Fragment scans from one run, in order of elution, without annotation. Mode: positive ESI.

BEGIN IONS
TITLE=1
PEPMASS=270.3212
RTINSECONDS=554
225.1140 100
155.1715 97
149.0644 90
109.1014 87
152.1313 87
81.0685 74
END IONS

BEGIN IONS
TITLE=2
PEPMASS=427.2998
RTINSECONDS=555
427.3032 100
109.0997 13
164.1419 10
425.4518 8
205.1959 8
217.1899 7
407.3826 7
354.3264 7
133.0966 6
403.4435 6
409.3860 6
203.1666 6
207.1776 6
258.8961 6
END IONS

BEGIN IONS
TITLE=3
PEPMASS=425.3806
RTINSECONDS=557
189.1609 100
157.1030 61
327.2716 61
408.3615 56
423.2270 56
343.2819 54
180.9882 52
408.1664 52
189.1104 50
284.9746 50
407.3728 50
87.0412 46
377.3221 46
217.1905 44
END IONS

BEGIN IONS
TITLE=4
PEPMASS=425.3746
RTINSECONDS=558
425.3692 100
205.1923 86
203.1804 83
147.1172 73
97.0993 66
191.1829 63
204.1838 61
259.2479 61
407.3810 61
179.1739 59
166.1553 54
161.1308 51
231.2119 51
163.1514 49
END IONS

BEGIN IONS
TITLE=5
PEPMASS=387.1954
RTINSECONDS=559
387.2010 100
385.2563 14
341.1933 14
339.3446 10
374.1006 8
342.1921 6
385.3729 5
293.7687 5
224.0532 4
273.1672 4
119.0821 4
217.0878 4
340.3470 4
138.9115 3
END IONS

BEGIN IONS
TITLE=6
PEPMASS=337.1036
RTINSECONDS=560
337.1043 100
321.3133 26
83.0866 14
114.0851 14
219.1683 13
303.2971 13
319.2897 11
205.1955 11
111.0766 10
175.1419 9
241.2276 8
268.2675 8
300.1808 8
278.1789 7
END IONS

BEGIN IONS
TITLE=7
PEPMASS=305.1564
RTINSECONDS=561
305.1563 100
80.9457 14
207.1205 9
303.0947 7
257.1179 7
303.1478 7
82.9440 5
140.0645 5
END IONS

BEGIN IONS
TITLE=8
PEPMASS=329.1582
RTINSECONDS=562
283.1619 100
327.2073 58
133.0646 42
232.8658 42
268.2699 36
243.1184 35
327.3781 35
284.1498 31
311.0867 31
282.8093 29
END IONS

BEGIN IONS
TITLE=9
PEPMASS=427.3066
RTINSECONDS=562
427.3009 100
90.9759 10
425.2828 9
205.1913 7
306.1254 6
336.3272 6
244.2143 6
95.0819 5
254.2029 5
367.1216 5
254.1131 5
337.2115 5
237.1582 4
407.9736 4
END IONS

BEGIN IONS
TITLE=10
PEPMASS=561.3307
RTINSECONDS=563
559.3810 100
282.2777 64
310.3066 44
559.5161 29
327.3381 14
134.8274 9
399.0769 8
89.0581 7
299.3059 7
87.0338 6
274.2134 6
393.1477 6
457.2758 6
559.3167 6
END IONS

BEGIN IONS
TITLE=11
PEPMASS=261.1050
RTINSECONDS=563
207.1326 100
229.1534 100
138.0990 67
231.0023 63
201.1678 57
END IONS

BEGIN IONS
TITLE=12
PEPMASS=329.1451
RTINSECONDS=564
327.1460 100
303.8293 81
327.1779 81
255.1591 76
311.3087 74
197.0724 62
312.3441 57
284.8295 52
250.9989 45
327.3738 45
98.9841 43
314.0853 43
313.3228 40
326.2552 38
END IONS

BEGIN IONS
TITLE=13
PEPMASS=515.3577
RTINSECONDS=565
515.3540 100
512.5060 14
513.5294 9
190.9015 9
256.2621 9
297.1970 6
213.2417 6
177.1111 6
513.3859 6
405.4645 5
117.0885 5
169.9147 5
513.2343 5
478.2604 5
END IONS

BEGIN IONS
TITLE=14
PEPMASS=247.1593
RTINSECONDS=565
124.0853 100
148.0838 8
162.9024 7
206.1389 6
149.0892 5
178.1119 5
189.1134 4
END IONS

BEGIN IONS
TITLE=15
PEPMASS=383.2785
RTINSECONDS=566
383.2733 100
338.3495 17
87.0422 9
381.2226 9
381.3080 8
95.0857 8
327.2570 7
381.1745 7
337.0004 7
321.3043 5
142.9348 5
196.1818 5
381.0988 5
233.2317 4
END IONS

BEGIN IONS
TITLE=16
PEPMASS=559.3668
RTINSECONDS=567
87.0418 100
515.3102 92
556.4017 63
484.7370 58
556.5252 54
79.0641 53
464.3719 47
184.0657 46
457.2804 46
441.2666 45
379.2704 43
80.9452 42
291.2240 41
299.8969 41
END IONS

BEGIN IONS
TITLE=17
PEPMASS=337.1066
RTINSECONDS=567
337.1026 100
278.1476 10
251.2357 8
123.1178 6
319.2950 6
187.0591 5
335.1685 5
90.0972 5
83.0831 5
244.1260 5
303.0422 4
235.1555 4
221.1500 4
303.7733 4
END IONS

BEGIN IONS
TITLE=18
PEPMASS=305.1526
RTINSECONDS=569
305.1546 100
80.9445 12
303.1445 9
163.9092 8
303.1129 8
113.0556 7
262.8415 7
136.0720 6
91.0570 5
150.9449 5
159.1201 4
191.0675 4
END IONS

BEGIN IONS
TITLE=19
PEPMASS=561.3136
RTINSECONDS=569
559.3829 100
559.5175 97
282.2798 52
310.3050 50
515.3191 29
393.1795 18
223.1312 16
309.3295 15
395.0021 13
501.2318 13
100.0788 12
152.0189 12
559.2913 12
101.0945 11
END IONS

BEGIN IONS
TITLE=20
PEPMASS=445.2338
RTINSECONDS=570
445.2379 100
443.3338 20
443.2959 18
443.2611 12
315.9164 9
379.1731 9
109.0276 8
175.1300 8
226.0430 7
169.0443 7
149.0379 7
199.0755 7
399.2374 6
227.1802 5
END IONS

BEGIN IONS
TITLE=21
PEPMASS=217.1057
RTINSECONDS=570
217.1030 100
190.0946 11
174.1004 5
END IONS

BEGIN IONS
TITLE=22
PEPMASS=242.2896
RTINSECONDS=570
85.0991 100
225.1602 18
205.1201 17
196.0915 15
END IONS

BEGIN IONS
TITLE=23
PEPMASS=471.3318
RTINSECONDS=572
471.3313 100
425.2868 8
408.2510 8
132.9792 7
184.9005 6
468.3697 6
356.0759 5
326.0132 5
281.1252 5
453.3574 4
468.3167 4
304.9793 4
410.1902 4
435.4316 4
END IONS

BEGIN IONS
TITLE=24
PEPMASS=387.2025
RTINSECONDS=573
387.1982 100
385.2564 23
385.2982 9
344.2283 8
248.9892 6
341.1856 6
297.2015 5
343.7813 5
352.2533 4
283.1398 4
218.9886 4
80.9462 3
341.3573 3
163.0040 3
END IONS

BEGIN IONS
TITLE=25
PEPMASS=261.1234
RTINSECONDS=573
231.0316 100
229.1633 93
215.1321 84
198.1893 68
END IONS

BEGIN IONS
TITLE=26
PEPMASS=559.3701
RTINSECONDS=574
87.0425 100
157.1208 58
203.1229 52
115.0751 50
516.3191 50
557.3782 50
177.1147 45
556.4446 43
223.1096 40
469.3146 40
272.1786 37
80.9458 32
223.8859 32
124.0792 31
END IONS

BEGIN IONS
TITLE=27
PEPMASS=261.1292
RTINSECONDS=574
261.1300 100
206.1121 8
218.9972 6
92.9817 5
207.1070 5
83.0850 5
END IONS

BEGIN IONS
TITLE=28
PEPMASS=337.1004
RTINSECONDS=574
337.1040 100
335.1643 9
163.1485 9
279.2312 8
83.0847 7
121.1008 7
135.1174 6
335.1277 6
157.0882 6
266.2802 5
277.1788 5
303.3043 5
109.1014 4
151.0703 3
END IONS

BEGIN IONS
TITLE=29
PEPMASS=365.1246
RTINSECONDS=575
305.1568 100
363.2592 79
78.9742 56
323.1888 56
112.0380 54
169.0465 54
269.1936 54
322.1553 54
363.2151 54
140.0657 50
328.1507 48
363.1703 46
322.2744 44
287.1270 38
END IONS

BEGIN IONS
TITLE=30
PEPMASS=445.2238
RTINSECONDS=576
443.3380 100
443.2963 44
429.0834 28
443.2437 26
442.8092 20
400.2401 19
107.9600 16
184.9405 15
279.1457 15
399.2416 15
121.0244 14
287.1383 14
441.3398 14
292.9969 13
END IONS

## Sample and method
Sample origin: Homo sapiens
MS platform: maXis
Study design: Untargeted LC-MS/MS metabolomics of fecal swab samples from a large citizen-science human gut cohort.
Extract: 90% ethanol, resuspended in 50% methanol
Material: feces
Study: AmericanGut3K dataset
Accession: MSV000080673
